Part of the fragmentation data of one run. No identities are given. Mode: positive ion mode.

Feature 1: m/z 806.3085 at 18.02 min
81.0241:10
83.0860:10
95.0120:16
97.1001:7
109.0440:10
123.1331:4
125.0070:4
137.1640:4
184.0640:100
249.2691:3
266.3361:6
282.3320:3
283.0510:4
284.2860:6
292.2680:10
310.2600:19
490.1620:6
534.0030:8
623.4880:3
770.4811:5
788.4130:7

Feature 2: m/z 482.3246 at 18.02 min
56.9790:8
61.9850:6
71.0141:6
81.0331:6
83.0760:4
85.0580:9
86.0460:3
87.9940:4
89.0311:24
95.1070:6
97.0971:6
102.0650:5
104.1101:90
111.0411:3
124.9811:4
131.1121:3
133.0040:20
141.8780:4
154.9240:7
177.1461:7
184.0650:27
194.9791:4
283.2430:20
284.6901:3
310.3450:7
319.3130:4
341.3221:100
382.4080:5
421.4960:4
422.2630:53
428.2690:3
436.2680:4
446.3200:6
447.3170:7
464.3091:23
465.3600:10

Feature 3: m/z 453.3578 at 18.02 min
56.9781:36
67.0190:4
69.0180:4
71.0230:9
81.0260:11
83.0200:6
85.1011:7
95.0841:48
97.0910:4
109.0991:12
123.1421:8
125.0340:4
139.0760:4
141.0590:7
151.0260:7
159.1110:4
195.1931:12
239.1790:7
257.1820:4
311.1950:15
313.3110:3
340.1631:3
341.2020:7
367.3110:100
379.3130:3
397.2420:8
418.3340:7
435.3770:15

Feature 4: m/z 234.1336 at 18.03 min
54.9011:19
57.0050:11
58.9060:5
70.0901:4
70.9960:14
81.0391:6
83.1040:19
84.9980:5
89.0510:10
92.9510:4
99.0700:7
100.9870:15
111.0151:59
116.9990:7
121.9881:4
127.1520:3
129.0630:10
147.0871:6
149.8980:5
155.0410:69
173.0531:100
173.9040:3
176.0470:3
177.8760:3
191.9721:3
198.8710:10
199.2370:6
204.1230:3
215.9951:6
217.1240:93
218.9551:4

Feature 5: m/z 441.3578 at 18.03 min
71.0921:5
81.0840:6
83.0031:4
92.9301:3
99.0611:16
109.0360:7
111.0790:3
119.1570:3
123.1110:4
127.0940:3
135.0600:15
139.0990:8
153.0390:17
159.0050:16
163.1351:5
180.9980:57
199.0811:100
203.0790:6
265.2931:5
329.2130:5
341.3320:6
352.0850:7
367.2620:3
381.3151:12
385.2290:32
395.4130:6
423.3781:5

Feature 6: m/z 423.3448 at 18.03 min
54.9231:7
56.9510:33
58.0450:9
61.9780:9
70.0391:10
70.9941:29
80.8960:17
83.1070:9
85.0981:13
85.9750:7
89.0070:23
95.1120:10
97.0971:8
99.0411:100
108.9850:11
128.8921:7
135.1580:6
141.8620:9
149.1400:8
161.0121:11
184.0471:14
217.2610:7
239.0341:18
283.1471:26
284.2361:10
311.2890:9
312.0250:9
312.3360:11
339.0811:12
342.1931:11
355.1100:7
364.0970:9
367.3461:12
368.2430:48
368.7620:10
406.3500:25

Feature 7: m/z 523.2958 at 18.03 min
86.0670:5
104.0061:66
105.1301:21
184.0701:100
184.9261:28
257.9940:3
340.3090:6
365.1860:6
381.3500:4
403.3871:6
463.3451:35
487.3640:8
505.2910:23
505.6870:3

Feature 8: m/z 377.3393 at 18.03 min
56.9750:27
58.0170:5
58.9960:9
68.9290:3
83.0070:6
88.9640:5
95.0140:8
96.0321:3
97.0551:4
98.9881:3
102.1180:10
105.0590:100
111.0671:4
122.1300:6
123.1500:9
123.9971:4
134.8930:7
136.0360:4
140.0961:9
148.9980:6
150.0300:6
151.0751:7
163.0740:4
179.0981:5
184.9240:5
196.0800:12
201.9970:4
222.2061:3
237.9121:3
274.1910:17
300.1070:5
318.1620:5
325.0480:3
335.2270:4
336.1381:18
360.2300:14

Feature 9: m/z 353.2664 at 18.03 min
56.9370:69
57.9610:17
58.9650:71
69.0190:60
71.0670:28
72.9420:17
81.0560:55
83.0870:28
85.1030:31
86.0691:12
87.0650:100
88.0420:21
95.0850:66
97.0940:62
98.0200:33
99.0290:27
101.0170:28
103.0690:36
111.0711:34
116.0470:27
122.1281:15
123.0731:17
124.1440:16
125.1660:26
149.1931:14
151.0460:22
179.0861:17
193.1460:22
198.0230:20
242.0421:16
251.8590:14
254.0391:13
263.3320:19
283.2331:31
298.2270:42
335.9930:26

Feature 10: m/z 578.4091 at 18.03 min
102.0740:11
120.8560:4
123.1141:18
183.0920:16
184.0560:8
216.1930:3
307.2690:12
324.3000:5
364.2950:100
390.3650:6

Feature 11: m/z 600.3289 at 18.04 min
314.3880:41
315.3271:100

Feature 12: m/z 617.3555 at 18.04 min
314.3330:44
314.8630:4
315.3200:100
600.9271:3
601.3920:57

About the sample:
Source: Homo sapiens
Mass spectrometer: Orbitrap Eclipse
Preparation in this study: NIST SRM 1950 plasma lipid extract, capillary nanoLC, nanoelectrospray, Orbitrap Eclipse; data-dependent MS/MS acquired in Orbitrap or linear ion trap.
Method: MS/MS in quadrupole linear ion trap
Material: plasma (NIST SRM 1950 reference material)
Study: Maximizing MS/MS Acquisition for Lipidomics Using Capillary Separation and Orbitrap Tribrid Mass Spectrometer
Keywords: lipidomics, nanoLC, tribrid instrument
